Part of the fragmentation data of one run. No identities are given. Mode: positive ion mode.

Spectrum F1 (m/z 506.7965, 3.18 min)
> [89.0590 35]
> [133.0870 62]
> [177.1118 25]
> [181.0496 100]
> [280.1682 14]
> [325.0942 15]
> [343.1048 18]
> [437.2341 15]
> [487.2919 17]
> [493.2622 11]
> [498.2824 42]
> [498.7824 27]
> [499.2856 13]
> [505.2270 12]

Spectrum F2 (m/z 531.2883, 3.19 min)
> [89.0602 4]
> [133.0854 5]
> [177.1104 2]
> [233.0699 1]
> [291.1602 1]
> [393.2078 1]
> [437.2384 1]
> [520.2965 6]
> [520.7996 5]
> [528.2791 23]
> [528.7828 14]
> [529.2842 5]
> [529.7852 2]
> [531.2880 100]

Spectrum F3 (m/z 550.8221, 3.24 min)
> [89.0605 62]
> [133.0854 50]
> [177.1124 28]
> [221.1396 14]
> [233.0660 14]
> [247.1356 13]
> [313.1737 15]
> [393.2114 16]
> [437.2364 17]
> [481.2612 14]
> [525.2872 13]
> [542.3079 100]
> [542.8082 61]
> [543.3162 18]

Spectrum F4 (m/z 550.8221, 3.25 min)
> [89.0603 57]
> [133.0851 73]
> [177.1125 37]
> [393.2058 18]
> [437.2340 20]
> [481.2610 23]
> [531.3145 17]
> [537.2896 21]
> [539.8348 15]
> [540.3337 19]
> [542.3110 100]
> [542.8107 98]
> [543.3169 16]
> [549.2747 19]

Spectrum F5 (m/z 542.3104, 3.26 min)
> [87.0431 12]
> [89.0594 100]
> [133.0854 84]
> [145.0866 10]
> [166.0886 11]
> [177.1116 38]
> [221.1363 16]
> [225.1186 9]
> [393.2061 9]
> [481.2621 16]
> [525.2898 13]
> [531.3238 15]
> [539.2467 11]
> [542.3098 33]

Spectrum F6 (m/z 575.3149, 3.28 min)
> [89.0594 4]
> [133.0847 4]
> [177.1118 2]
> [481.2615 2]
> [525.2913 2]
> [537.2877 1]
> [564.3239 9]
> [564.8271 7]
> [565.3231 2]
> [572.3058 18]
> [572.8087 12]
> [573.3160 5]
> [573.8127 2]
> [575.3149 100]

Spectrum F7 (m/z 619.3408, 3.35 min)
> [245.9366 5]
> [331.9509 4]
> [393.9671 5]
> [413.9781 5]
> [475.9934 6]
> [477.9884 8]
> [540.0057 18]
> [558.0186 7]
> [608.3493 6]
> [608.8476 5]
> [616.3310 16]
> [616.8411 9]
> [617.3569 7]
> [619.3417 100]

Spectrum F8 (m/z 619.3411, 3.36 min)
> [245.9345 6]
> [269.9338 6]
> [331.9522 7]
> [393.9704 7]
> [475.9906 5]
> [477.9893 11]
> [540.0059 24]
> [558.0179 6]
> [608.3521 10]
> [608.8510 9]
> [616.3328 19]
> [616.8417 9]
> [617.3482 5]
> [619.3411 100]

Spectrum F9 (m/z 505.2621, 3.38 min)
> [89.0575 2]
> [181.0489 2]
> [212.0854 1]
> [281.1426 1]
> [315.1523 1]
> [325.1424 3]
> [343.1516 5]
> [443.2440 1]
> [449.2259 2]
> [459.2537 4]
> [485.2402 1]
> [502.2947 2]
> [503.2576 2]
> [505.2623 100]

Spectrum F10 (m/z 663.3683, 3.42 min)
> [139.0742 17]
> [157.0929 5]
> [177.0534 5]
> [181.0496 5]
> [301.1289 11]
> [349.2067 5]
> [613.3337 5]
> [652.3729 5]
> [652.8713 7]
> [660.3544 17]
> [660.8856 14]
> [661.3468 8]
> [661.3892 10]
> [663.3661 100]

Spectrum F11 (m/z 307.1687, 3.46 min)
> [107.0512 40]
> [108.0502 9]
> [131.0489 100]
> [133.0650 26]
> [134.0688 15]
> [145.0660 11]
> [158.0715 11]
> [163.0702 8]
> [173.0997 22]
> [175.1485 9]
> [201.1331 13]
> [290.1823 9]
> [305.1526 12]
> [307.1668 70]

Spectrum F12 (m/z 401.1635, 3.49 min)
> [97.0664 9]
> [133.0876 8]
> [155.1011 7]
> [167.0696 14]
> [173.0756 5]
> [177.1128 5]
> [217.0849 15]
> [245.1372 18]
> [247.0865 11]
> [265.0851 6]
> [343.1153 6]
> [371.1469 6]
> [383.1539 18]
> [399.2003 100]

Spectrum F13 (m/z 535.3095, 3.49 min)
> [87.0463 2]
> [89.0605 2]
> [133.0851 5]
> [221.1380 2]
> [247.1293 2]
> [301.1071 2]
> [307.1788 2]
> [329.1045 3]
> [479.2981 2]
> [517.2617 4]
> [532.6137 3]
> [533.2645 8]
> [533.2964 6]
> [535.3091 100]

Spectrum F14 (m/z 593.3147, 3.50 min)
> [107.0487 3]
> [131.0496 2]
> [133.0503 2]
> [281.1544 5]
> [283.1703 3]
> [295.1040 3]
> [307.1686 6]
> [323.1753 3]
> [349.1837 3]
> [377.1886 2]
> [547.3085 4]
> [590.3579 4]
> [591.3041 11]
> [593.3144 100]

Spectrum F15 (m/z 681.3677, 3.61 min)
> [181.0479 2]
> [265.1327 2]
> [335.1796 3]
> [336.1834 3]
> [351.2103 3]
> [352.2171 3]
> [353.1847 3]
> [367.2173 2]
> [385.2070 3]
> [592.1390 2]
> [649.2281 2]
> [679.2653 4]
> [679.3475 5]
> [681.3660 100]

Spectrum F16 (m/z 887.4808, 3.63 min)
> [155.0864 2]
> [305.0811 2]
> [419.2422 3]
> [422.2349 2]
> [425.6858 3]
> [439.2397 3]
> [493.2905 2]
> [523.2676 2]
> [866.5082 3]
> [883.4362 2]
> [883.5380 5]
> [884.5261 2]
> [885.4536 7]
> [887.4811 100]

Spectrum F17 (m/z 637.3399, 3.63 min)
> [133.0868 2]
> [184.0708 2]
> [216.1271 2]
> [312.1682 2]
> [335.1775 2]
> [336.1839 2]
> [338.2011 2]
> [351.2133 3]
> [599.3568 2]
> [621.3845 2]
> [634.3918 2]
> [635.3130 4]
> [635.3469 4]
> [637.3390 100]

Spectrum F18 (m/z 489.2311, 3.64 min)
> [89.0609 6]
> [119.0850 3]
> [123.0468 3]
> [125.0578 3]
> [133.0870 6]
> [166.0843 6]
> [167.0732 3]
> [268.1241 4]
> [297.1501 4]
> [319.1359 5]
> [486.1905 4]
> [486.2368 4]
> [487.2485 100]
> [489.2309 61]

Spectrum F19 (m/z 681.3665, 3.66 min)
> [193.0541 1]
> [211.1437 1]
> [215.1268 2]
> [289.1321 1]
> [351.2155 11]
> [352.2155 4]
> [395.2064 1]
> [405.1833 2]
> [493.2622 2]
> [678.3918 1]
> [679.2802 2]
> [679.3481 2]
> [679.4078 1]
> [681.3661 100]

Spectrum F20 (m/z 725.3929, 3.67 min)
> [215.1264 1]
> [339.1750 1]
> [342.6729 1]
> [351.2035 2]
> [365.2025 1]
> [485.1643 1]
> [537.2319 1]
> [537.2866 2]
> [707.3451 1]
> [709.3550 1]
> [723.2823 1]
> [723.3716 1]
> [723.4510 1]
> [725.3926 100]

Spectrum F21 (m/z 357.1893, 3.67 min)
> [123.1192 9]
> [144.0833 7]
> [149.0954 10]
> [153.0935 13]
> [158.1117 7]
> [169.0762 8]
> [217.1182 7]
> [251.1597 9]
> [258.1403 7]
> [276.0819 9]
> [303.1812 7]
> [355.1619 8]
> [355.2898 11]
> [357.1861 100]

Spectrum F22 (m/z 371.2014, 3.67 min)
> [137.0576 3]
> [189.0796 3]
> [195.1017 3]
> [205.1246 3]
> [215.1268 3]
> [259.0886 4]
> [264.1261 6]
> [286.1348 13]
> [288.1300 3]
> [295.1934 4]
> [335.2217 3]
> [369.1872 3]
> [369.2730 3]
> [371.2023 100]

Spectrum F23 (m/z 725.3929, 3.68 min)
> [138.0708 1]
> [197.1186 1]
> [261.0470 1]
> [374.1772 1]
> [393.1992 1]
> [403.1699 1]
> [410.2193 1]
> [419.2579 1]
> [457.1626 1]
> [537.2881 1]
> [538.2897 1]
> [722.4128 1]
> [723.3689 2]
> [725.3934 100]

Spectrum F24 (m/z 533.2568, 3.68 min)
> [147.1068 3]
> [183.0927 3]
> [185.0905 3]
> [208.1294 3]
> [213.0387 3]
> [267.1586 3]
> [283.1573 2]
> [349.1579 3]
> [475.2358 5]
> [476.2685 3]
> [512.7195 3]
> [531.2246 3]
> [531.2838 6]
> [533.2567 100]

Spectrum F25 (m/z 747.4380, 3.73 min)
> [89.0609 14]
> [133.0841 22]
> [177.1094 17]
> [198.1177 8]
> [215.1293 100]
> [216.1285 16]
> [259.1449 27]
> [375.2134 9]
> [391.2316 10]
> [393.2001 14]
> [423.2048 11]
> [729.3889 14]
> [730.4258 16]
> [747.4320 63]

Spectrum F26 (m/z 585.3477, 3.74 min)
> [89.0619 8]
> [184.0729 32]
> [215.1281 100]
> [216.1314 13]
> [259.1528 11]
> [303.1762 19]
> [347.2083 11]
> [479.2853 9]
> [567.3365 28]
> [568.3384 10]
> [582.3046 22]
> [583.3038 18]
> [583.3477 9]
> [583.3732 9]

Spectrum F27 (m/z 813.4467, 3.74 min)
> [133.0874 1]
> [177.1125 1]
> [215.1274 1]
> [216.1295 1]
> [233.0703 1]
> [423.2081 1]
> [427.2460 1]
> [491.2674 1]
> [625.3494 1]
> [809.4912 2]
> [810.4247 1]
> [810.5047 1]
> [811.4293 1]
> [813.4449 100]

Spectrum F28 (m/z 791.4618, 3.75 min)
> [133.0847 24]
> [145.0869 8]
> [177.1098 7]
> [178.1169 7]
> [215.1272 100]
> [259.1581 13]
> [303.1747 8]
> [347.2019 9]
> [405.1812 7]
> [435.2533 9]
> [451.2696 7]
> [579.1781 7]
> [773.4568 18]
> [791.4558 51]

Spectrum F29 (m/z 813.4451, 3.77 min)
> [215.1306 1]
> [363.2064 1]
> [427.2066 1]
> [625.3405 1]
> [809.4381 1]
> [809.5001 2]
> [810.4117 1]
> [810.4891 1]
> [811.4181 1]
> [811.4396 1]
> [811.4862 1]
> [813.4465 100]

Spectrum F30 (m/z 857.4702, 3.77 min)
> [89.0588 1]
> [123.0815 1]
> [216.1293 1]
> [227.1001 1]
> [397.1877 1]
> [413.2296 1]
> [429.1866 1]
> [448.1584 1]
> [669.3633 1]
> [853.5150 1]
> [854.4849 1]
> [854.5319 1]
> [855.4493 2]
> [857.4717 100]

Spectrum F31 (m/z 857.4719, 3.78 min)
> [133.0848 1]
> [215.1294 2]
> [216.1326 1]
> [429.1810 1]
> [669.3712 1]
> [670.3723 1]
> [836.5028 1]
> [853.5228 3]
> [854.5201 2]
> [855.4418 1]
> [855.4835 1]
> [857.4709 100]

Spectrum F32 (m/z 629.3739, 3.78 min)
> [133.0871 9]
> [177.1117 9]
> [209.0809 15]
> [215.1263 100]
> [216.1311 8]
> [259.1501 10]
> [303.1804 17]
> [347.2091 11]
> [593.3561 9]
> [611.3698 36]
> [612.3636 10]
> [626.3607 11]
> [627.3285 10]
> [629.3662 26]

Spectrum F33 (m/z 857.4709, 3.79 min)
> [215.1274 1]
> [347.2053 1]
> [413.2200 1]
> [427.1814 1]
> [435.2329 1]
> [465.2490 1]
> [669.3698 1]
> [670.3712 1]
> [853.5184 2]
> [854.4619 1]
> [854.5181 1]
> [855.4739 1]
> [855.5352 1]
> [857.4711 100]

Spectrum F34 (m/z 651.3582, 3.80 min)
> [97.0281 2]
> [151.0360 2]
> [181.0452 2]
> [184.0741 5]
> [190.1158 2]
> [358.1859 2]
> [367.1699 2]
> [469.1737 2]
> [471.2477 2]
> [648.3441 3]
> [648.3896 2]
> [649.3094 4]
> [649.3655 5]
> [651.3570 100]

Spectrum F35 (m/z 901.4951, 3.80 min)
> [89.0611 1]
> [133.0845 1]
> [215.1246 1]
> [216.1266 1]
> [347.1755 1]
> [367.1819 1]
> [713.4012 2]
> [880.5152 1]
> [897.4726 1]
> [897.4882 1]
> [897.5452 2]
> [898.5468 2]
> [899.5120 1]
> [901.4958 100]

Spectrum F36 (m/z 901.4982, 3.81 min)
> [133.0839 1]
> [177.1094 1]
> [215.1262 1]
> [259.1503 1]
> [713.3943 1]
> [880.4948 1]
> [880.5345 1]
> [897.5375 3]
> [898.5533 2]
> [899.4794 1]
> [901.4971 100]

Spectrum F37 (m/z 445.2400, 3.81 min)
> [155.1040 4]
> [179.1039 5]
> [215.1303 4]
> [217.0901 2]
> [255.1276 2]
> [293.1351 3]
> [385.1664 3]
> [395.4442 3]
> [425.2141 3]
> [429.2396 4]
> [435.2139 3]
> [442.7437 3]
> [443.2288 11]
> [445.2431 100]

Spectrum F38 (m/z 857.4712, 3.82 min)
> [89.0611 1]
> [249.0814 1]
> [419.1727 1]
> [421.2533 2]
> [449.2548 2]
> [452.2052 1]
> [461.1671 1]
> [515.2439 1]
> [853.4539 2]
> [853.5152 2]
> [854.4993 2]
> [855.4387 1]
> [855.5197 2]
> [857.4701 100]

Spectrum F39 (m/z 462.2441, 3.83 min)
> [89.0612 6]
> [133.0855 19]
> [171.0995 9]
> [177.1126 8]
> [189.1121 6]
> [199.1333 8]
> [215.1283 46]
> [216.1286 6]
> [259.1456 7]
> [442.7478 6]
> [459.2526 45]
> [459.7345 19]
> [460.2575 25]
> [462.2424 100]

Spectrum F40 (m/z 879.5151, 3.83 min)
> [89.0591 24]
> [133.0834 39]
> [134.0900 12]
> [177.1120 23]
> [189.1131 18]
> [215.1275 100]
> [259.1503 17]
> [260.1590 16]
> [435.2511 14]
> [453.2732 15]
> [861.5096 30]
> [862.5145 12]
> [877.5778 12]
> [879.5134 76]

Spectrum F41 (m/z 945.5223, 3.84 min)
> [215.1310 2]
> [259.1567 1]
> [260.1597 1]
> [303.1841 1]
> [461.1277 1]
> [757.4133 1]
> [941.4967 1]
> [941.5687 4]
> [942.4916 1]
> [942.5562 1]
> [943.4974 1]
> [943.5571 1]
> [943.5994 1]
> [945.5226 100]

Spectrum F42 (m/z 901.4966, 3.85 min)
> [137.0574 1]
> [161.0586 1]
> [215.1223 1]
> [377.0765 1]
> [435.2410 1]
> [439.1936 1]
> [489.2466 1]
> [517.3019 1]
> [527.2343 1]
> [897.4767 1]
> [897.5504 3]
> [898.4655 1]
> [899.4800 2]
> [901.4952 100]

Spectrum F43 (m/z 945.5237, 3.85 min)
> [89.0602 1]
> [177.1154 1]
> [215.1285 1]
> [216.1324 1]
> [622.0316 1]
> [757.4219 1]
> [924.5567 1]
> [941.5676 4]
> [942.5804 2]
> [943.4937 1]
> [943.5398 1]
> [945.5221 100]

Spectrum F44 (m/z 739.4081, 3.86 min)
> [165.0957 2]
> [216.1282 2]
> [219.1036 3]
> [233.1531 2]
> [283.0941 2]
> [379.2022 2]
> [381.1793 2]
> [473.2639 2]
> [484.2166 2]
> [736.4036 3]
> [736.4493 3]
> [737.3926 3]
> [737.4439 3]
> [739.4076 100]

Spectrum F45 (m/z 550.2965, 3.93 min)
> [89.0586 2]
> [133.0850 4]
> [171.0990 1]
> [177.1112 1]
> [215.1278 14]
> [486.2713 2]
> [530.3015 10]
> [530.8021 8]
> [531.2947 3]
> [539.3097 2]
> [547.2896 23]
> [547.7903 15]
> [548.2990 10]
> [550.2959 100]

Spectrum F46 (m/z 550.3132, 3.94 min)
> [89.0600 21]
> [121.0742 10]
> [133.0849 34]
> [177.1109 13]
> [215.1281 100]
> [216.1326 11]
> [259.1545 12]
> [303.1811 15]
> [347.2064 9]
> [530.3007 11]
> [530.8057 13]
> [541.3265 12]
> [547.2989 42]
> [548.3094 21]

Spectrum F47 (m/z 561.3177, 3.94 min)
> [89.0592 17]
> [125.0986 14]
> [133.0870 10]
> [215.1267 100]
> [216.1317 18]
> [303.1865 12]
> [345.1910 10]
> [464.2560 10]
> [552.3142 61]
> [552.8120 45]
> [553.3120 10]
> [558.2783 27]
> [558.7764 12]
> [559.2894 20]

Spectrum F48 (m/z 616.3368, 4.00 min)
> [89.0602 3]
> [133.0849 8]
> [177.1100 3]
> [215.1274 16]
> [245.9374 4]
> [393.9690 4]
> [540.0062 3]
> [596.3375 7]
> [596.8409 6]
> [597.3378 3]
> [613.3241 15]
> [613.8380 14]
> [614.3423 10]
> [616.3356 100]

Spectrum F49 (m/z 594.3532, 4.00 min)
> [89.0590 35]
> [121.0740 17]
> [133.0848 41]
> [177.1104 19]
> [199.1320 16]
> [215.1281 100]
> [216.1302 11]
> [259.1531 16]
> [303.1776 10]
> [347.2072 10]
> [574.3254 10]
> [585.8529 14]
> [591.3273 53]
> [592.3218 27]

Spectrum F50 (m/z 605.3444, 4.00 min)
> [89.0584 18]
> [133.0853 19]
> [177.1148 11]
> [215.1280 100]
> [216.1319 12]
> [259.1546 23]
> [303.1768 13]
> [593.8649 11]
> [596.3396 62]
> [596.8420 30]
> [601.8230 13]
> [602.3088 13]
> [602.8150 13]
> [603.3080 23]

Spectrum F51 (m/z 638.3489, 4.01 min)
> [89.0593 3]
> [133.0877 2]
> [177.1121 2]
> [215.1272 14]
> [261.1297 2]
> [347.2024 2]
> [618.3507 6]
> [618.8536 7]
> [627.3543 5]
> [627.8640 2]
> [635.3458 29]
> [635.8489 13]
> [636.3640 16]
> [638.3489 100]

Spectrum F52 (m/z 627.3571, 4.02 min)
> [89.0549 15]
> [133.0858 43]
> [177.1154 18]
> [199.1315 15]
> [209.0797 20]
> [215.1270 98]
> [530.2910 21]
> [618.3522 90]
> [618.8541 41]
> [624.0302 100]
> [624.3196 40]
> [624.8109 33]
> [625.0316 29]
> [625.3235 50]

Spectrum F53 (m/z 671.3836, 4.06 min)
> [89.0701 18]
> [133.0878 16]
> [177.1148 25]
> [199.1325 12]
> [215.1271 100]
> [333.2205 11]
> [339.1886 11]
> [345.1651 10]
> [606.3308 10]
> [660.3853 10]
> [662.3768 21]
> [668.3602 31]
> [669.3441 14]
> [669.3882 23]

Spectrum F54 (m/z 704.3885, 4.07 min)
> [133.0796 5]
> [177.1123 6]
> [193.1212 6]
> [215.1316 12]
> [270.1344 5]
> [319.1523 5]
> [435.2140 5]
> [684.3843 5]
> [693.4117 5]
> [701.3036 5]
> [701.3781 13]
> [701.9053 26]
> [702.3947 12]
> [704.3876 100]

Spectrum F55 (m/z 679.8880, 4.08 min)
> [89.0608 48]
> [133.0832 38]
> [177.1187 21]
> [199.1335 21]
> [215.1243 78]
> [216.1317 28]
> [259.1535 32]
> [347.2134 21]
> [351.2097 25]
> [437.2363 27]
> [677.3750 100]
> [677.8419 31]
> [678.3772 35]
> [679.8942 48]

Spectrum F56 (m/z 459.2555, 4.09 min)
> [133.1015 5]
> [183.0986 4]
> [199.1270 4]
> [217.1391 4]
> [221.1184 4]
> [227.0999 4]
> [227.1297 4]
> [227.1767 4]
> [301.1601 5]
> [425.2579 4]
> [439.2830 4]
> [443.2319 6]
> [457.2368 9]
> [459.2560 100]

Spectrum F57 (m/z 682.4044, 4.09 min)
> [89.0603 21]
> [133.0845 27]
> [153.0956 18]
> [177.1108 42]
> [189.1207 16]
> [199.1280 25]
> [215.1238 51]
> [231.1390 17]
> [309.1954 17]
> [575.2988 15]
> [665.3868 19]
> [679.3801 100]
> [680.3564 54]
> [680.8542 17]

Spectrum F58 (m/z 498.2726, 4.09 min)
> [89.0575 19]
> [101.0589 13]
> [125.0804 14]
> [137.0597 14]
> [137.0981 12]
> [175.1128 12]
> [199.1322 43]
> [293.1690 12]
> [479.2901 12]
> [495.2289 22]
> [495.2711 67]
> [495.7650 19]
> [496.2449 20]
> [498.2732 100]

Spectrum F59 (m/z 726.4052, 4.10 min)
> [184.0706 34]
> [199.1328 16]
> [215.1302 31]
> [293.1362 13]
> [336.1997 11]
> [361.1606 12]
> [393.2131 14]
> [569.2947 13]
> [711.3369 14]
> [723.3955 79]
> [723.9214 19]
> [724.3995 58]
> [724.8647 26]
> [726.3998 100]

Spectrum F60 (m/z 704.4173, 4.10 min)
> [133.1002 40]
> [181.0500 47]
> [189.1124 36]
> [215.1245 100]
> [216.1359 60]
> [249.1433 41]
> [347.1939 40]
> [359.2079 45]
> [375.1690 39]
> [701.3056 39]
> [701.3698 86]
> [701.9189 37]
> [702.3976 72]
> [702.4568 42]

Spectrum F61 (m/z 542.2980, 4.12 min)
> [89.0563 14]
> [133.0844 15]
> [147.1154 12]
> [177.1136 12]
> [184.0768 12]
> [199.1355 18]
> [361.6827 10]
> [489.3058 12]
> [505.3536 11]
> [539.2850 20]
> [539.7928 26]
> [540.2437 16]
> [540.2983 16]
> [542.3024 100]

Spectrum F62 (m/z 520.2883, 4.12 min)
> [81.0356 11]
> [95.0809 13]
> [133.0844 19]
> [199.1362 41]
> [215.1279 11]
> [357.1560 11]
> [501.2775 13]
> [501.3262 11]
> [503.2950 16]
> [517.2672 48]
> [517.7852 17]
> [518.2797 35]
> [518.7820 13]
> [520.2856 100]

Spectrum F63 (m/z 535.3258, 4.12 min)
> [89.0607 18]
> [99.0476 9]
> [125.0976 8]
> [133.0832 12]
> [197.1284 7]
> [199.1314 16]
> [229.1382 12]
> [419.2311 6]
> [477.2733 12]
> [517.3083 8]
> [532.3035 12]
> [533.2699 37]
> [533.3099 58]
> [535.3218 100]

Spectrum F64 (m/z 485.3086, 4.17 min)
> [99.0418 2]
> [123.0417 5]
> [125.0914 2]
> [133.0829 2]
> [168.1057 3]
> [181.1213 3]
> [183.1023 2]
> [227.1220 3]
> [245.1423 1]
> [297.1691 2]
> [449.2850 2]
> [482.3340 1]
> [483.2554 14]
> [485.3090 100]

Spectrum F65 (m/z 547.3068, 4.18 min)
> [121.0706 7]
> [153.0912 6]
> [184.0700 15]
> [199.1343 18]
> [227.0549 9]
> [246.0888 7]
> [318.1808 6]
> [433.2164 8]
> [527.3293 7]
> [536.3248 7]
> [539.8181 7]
> [544.3160 7]
> [545.2805 31]
> [547.3044 100]

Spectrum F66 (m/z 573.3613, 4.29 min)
> [99.0493 2]
> [133.0872 2]
> [145.0841 3]
> [177.1242 3]
> [201.1134 3]
> [215.1264 5]
> [239.1595 3]
> [307.1925 2]
> [321.2395 2]
> [347.1871 4]
> [557.2982 3]
> [571.3052 8]
> [571.3399 7]
> [573.3609 100]

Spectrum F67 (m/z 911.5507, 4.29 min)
> [204.1193 3]
> [234.1516 2]
> [237.1489 2]
> [243.1615 3]
> [355.1396 3]
> [357.1881 3]
> [451.2610 3]
> [581.3040 4]
> [710.3391 3]
> [757.4113 2]
> [907.4773 3]
> [909.4667 3]
> [909.5316 5]
> [911.5524 100]

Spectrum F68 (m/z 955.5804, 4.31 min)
> [137.0950 2]
> [177.1111 2]
> [194.0850 2]
> [200.1358 3]
> [239.0537 2]
> [321.2080 2]
> [625.3400 4]
> [703.3991 2]
> [951.5261 4]
> [952.5600 3]
> [953.4496 3]
> [953.4963 4]
> [953.5654 6]
> [955.5814 100]

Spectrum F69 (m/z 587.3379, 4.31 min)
> [87.0448 12]
> [97.0671 13]
> [101.0588 11]
> [125.0945 16]
> [207.1400 12]
> [215.1266 12]
> [401.2309 14]
> [567.3113 11]
> [569.3264 12]
> [584.2992 23]
> [584.3378 17]
> [585.3026 15]
> [585.3383 14]
> [587.3359 100]

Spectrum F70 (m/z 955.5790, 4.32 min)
> [181.0454 3]
> [215.1259 3]
> [301.1551 3]
> [403.2400 3]
> [489.2509 4]
> [523.2947 3]
> [527.2795 3]
> [551.3029 3]
> [797.4413 3]
> [951.6093 8]
> [952.4451 3]
> [953.4828 5]
> [953.5615 5]
> [955.5835 100]

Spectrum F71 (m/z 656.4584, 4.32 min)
> [133.0836 62]
> [173.1184 42]
> [199.1332 100]
> [213.1484 45]
> [225.1508 45]
> [239.1669 44]
> [265.1502 41]
> [349.1489 42]
> [393.1879 45]
> [469.1790 42]
> [635.3679 53]
> [653.3260 89]
> [654.3205 97]
> [654.3679 55]

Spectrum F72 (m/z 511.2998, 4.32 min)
> [125.0962 17]
> [137.0614 18]
> [175.1032 11]
> [183.1429 12]
> [251.1638 11]
> [252.1255 11]
> [335.1859 13]
> [508.2917 54]
> [508.7928 38]
> [509.2393 22]
> [509.2758 27]
> [509.2910 29]
> [509.3226 42]
> [511.2990 100]

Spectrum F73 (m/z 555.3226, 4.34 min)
> [89.0592 10]
> [155.1107 10]
> [175.1160 9]
> [178.1177 10]
> [182.0877 9]
> [184.0726 25]
> [189.0434 7]
> [207.1411 8]
> [401.2134 18]
> [552.3194 45]
> [552.8210 32]
> [553.2608 13]
> [553.3345 34]
> [555.3228 100]

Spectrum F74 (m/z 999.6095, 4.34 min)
> [117.0960 2]
> [184.0757 3]
> [243.1081 3]
> [293.2201 2]
> [321.2384 3]
> [442.2036 3]
> [467.2366 6]
> [507.2510 3]
> [513.2637 3]
> [995.6499 4]
> [996.5513 4]
> [997.5408 5]
> [997.5793 8]
> [999.6055 100]

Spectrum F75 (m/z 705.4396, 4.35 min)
> [87.0452 4]
> [89.0591 3]
> [177.1122 3]
> [189.0407 3]
> [215.1296 3]
> [239.1641 3]
> [393.2099 3]
> [701.8255 4]
> [701.8633 3]
> [702.3502 5]
> [702.4254 3]
> [703.3005 4]
> [703.3860 10]
> [705.4395 100]

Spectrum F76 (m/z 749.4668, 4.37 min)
> [149.0953 4]
> [199.1395 5]
> [251.1250 4]
> [265.1379 3]
> [279.1441 4]
> [351.2001 5]
> [405.2141 4]
> [453.2562 4]
> [491.2848 4]
> [591.3494 4]
> [745.4685 4]
> [746.4451 5]
> [747.4189 10]
> [749.4626 100]

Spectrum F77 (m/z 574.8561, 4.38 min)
> [89.0601 61]
> [125.0963 45]
> [133.0832 53]
> [177.1102 66]
> [199.1342 60]
> [239.1653 40]
> [277.2177 97]
> [321.2433 38]
> [339.2516 40]
> [369.1938 43]
> [565.3300 44]
> [571.3515 46]
> [572.3390 56]
> [573.3064 100]

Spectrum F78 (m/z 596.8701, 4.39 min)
> [89.0616 25]
> [125.0978 28]
> [193.0901 25]
> [199.1310 38]
> [215.1339 23]
> [259.1621 20]
> [260.1563 19]
> [277.2158 21]
> [339.2520 21]
> [351.2145 24]
> [481.2331 21]
> [593.3359 20]
> [594.3469 20]
> [595.3348 100]

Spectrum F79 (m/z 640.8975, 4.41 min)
> [89.0598 70]
> [199.1320 87]
> [213.1096 44]
> [239.1619 56]
> [240.1691 48]
> [284.1701 40]
> [391.2079 48]
> [544.8196 51]
> [564.3226 57]
> [575.3574 52]
> [581.3196 48]
> [637.3488 74]
> [638.3451 64]
> [639.3559 100]

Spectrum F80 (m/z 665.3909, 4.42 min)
> [89.0588 8]
> [133.0831 6]
> [161.1316 4]
> [239.1603 6]
> [339.2496 7]
> [566.3279 4]
> [566.8318 5]
> [586.3369 8]
> [636.8911 4]
> [662.3803 23]
> [662.8820 22]
> [663.3951 14]
> [663.8554 5]
> [665.3870 100]

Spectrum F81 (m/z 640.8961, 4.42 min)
> [89.0599 83]
> [107.0848 38]
> [111.0787 42]
> [133.0850 100]
> [177.1153 52]
> [199.1328 80]
> [215.1275 66]
> [239.1641 66]
> [277.0899 45]
> [339.2514 42]
> [637.3742 38]
> [638.3779 62]
> [639.3396 84]
> [639.3924 85]

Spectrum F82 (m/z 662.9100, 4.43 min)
> [133.0851 65]
> [159.0791 48]
> [163.1156 39]
> [189.0403 43]
> [227.1313 51]
> [233.0734 48]
> [421.2203 45]
> [441.2516 45]
> [574.3266 45]
> [586.8425 60]
> [636.8911 57]
> [659.3420 65]
> [659.3760 58]
> [661.3935 100]

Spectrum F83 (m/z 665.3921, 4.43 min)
> [89.0580 9]
> [133.0847 6]
> [199.1317 9]
> [215.1265 7]
> [239.1664 6]
> [321.2420 11]
> [566.3378 6]
> [661.8680 6]
> [662.3813 42]
> [662.8864 18]
> [663.3167 6]
> [663.3997 18]
> [663.8860 9]
> [665.3883 100]

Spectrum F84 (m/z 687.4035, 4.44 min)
> [133.0862 6]
> [161.0950 5]
> [215.1318 6]
> [239.1638 5]
> [322.2450 5]
> [608.8594 7]
> [683.8614 5]
> [684.3893 19]
> [684.8969 22]
> [685.3790 12]
> [685.4202 9]
> [685.8592 6]
> [685.8906 8]
> [687.3984 100]

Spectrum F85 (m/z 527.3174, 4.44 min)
> [89.0553 6]
> [93.0708 5]
> [125.0964 8]
> [133.0829 8]
> [153.0896 12]
> [163.0769 5]
> [177.1294 6]
> [205.1248 5]
> [470.3454 6]
> [524.3045 5]
> [524.7996 7]
> [525.2756 30]
> [525.3216 18]
> [527.3167 100]

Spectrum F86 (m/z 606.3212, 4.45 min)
> [133.0827 13]
> [147.0810 15]
> [171.1013 19]
> [199.1310 13]
> [215.1280 19]
> [387.2360 13]
> [415.2337 15]
> [417.2206 14]
> [501.2770 14]
> [595.8294 14]
> [603.3156 40]
> [603.3809 15]
> [604.3514 13]
> [606.3293 100]

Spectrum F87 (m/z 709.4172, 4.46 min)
> [133.0852 4]
> [177.1140 6]
> [199.1280 4]
> [215.1288 7]
> [277.2199 5]
> [321.2400 8]
> [610.3485 5]
> [630.3642 4]
> [630.8710 5]
> [706.3968 21]
> [706.9185 22]
> [707.3950 18]
> [707.4366 14]
> [709.4182 100]

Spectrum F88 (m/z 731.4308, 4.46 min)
> [89.0565 7]
> [211.0932 8]
> [221.1145 8]
> [239.1640 13]
> [266.1572 8]
> [269.1540 8]
> [339.2519 8]
> [481.2675 8]
> [652.3774 8]
> [728.4072 12]
> [728.9200 27]
> [729.3726 10]
> [729.4083 14]
> [731.4279 100]

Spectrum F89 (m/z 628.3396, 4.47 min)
> [89.0611 13]
> [133.0823 11]
> [184.1045 10]
> [201.1128 15]
> [215.1266 40]
> [422.2362 10]
> [608.8463 9]
> [610.3298 11]
> [617.3435 12]
> [625.2850 44]
> [625.3267 34]
> [625.8438 14]
> [626.2965 23]
> [628.3408 100]

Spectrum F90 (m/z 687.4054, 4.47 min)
> [121.1020 7]
> [125.0994 9]
> [133.0844 12]
> [199.1321 9]
> [215.1294 15]
> [223.1684 8]
> [239.1688 9]
> [245.1376 7]
> [321.2405 14]
> [684.3880 18]
> [684.8900 14]
> [684.9259 8]
> [685.3981 16]
> [687.4057 100]

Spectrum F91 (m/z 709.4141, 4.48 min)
> [199.1337 15]
> [239.1645 12]
> [321.2412 15]
> [375.2304 10]
> [610.3452 18]
> [653.3881 10]
> [705.3925 12]
> [706.3448 11]
> [706.4034 19]
> [706.4376 21]
> [706.9016 16]
> [707.3406 14]
> [707.4084 40]
> [709.4196 100]
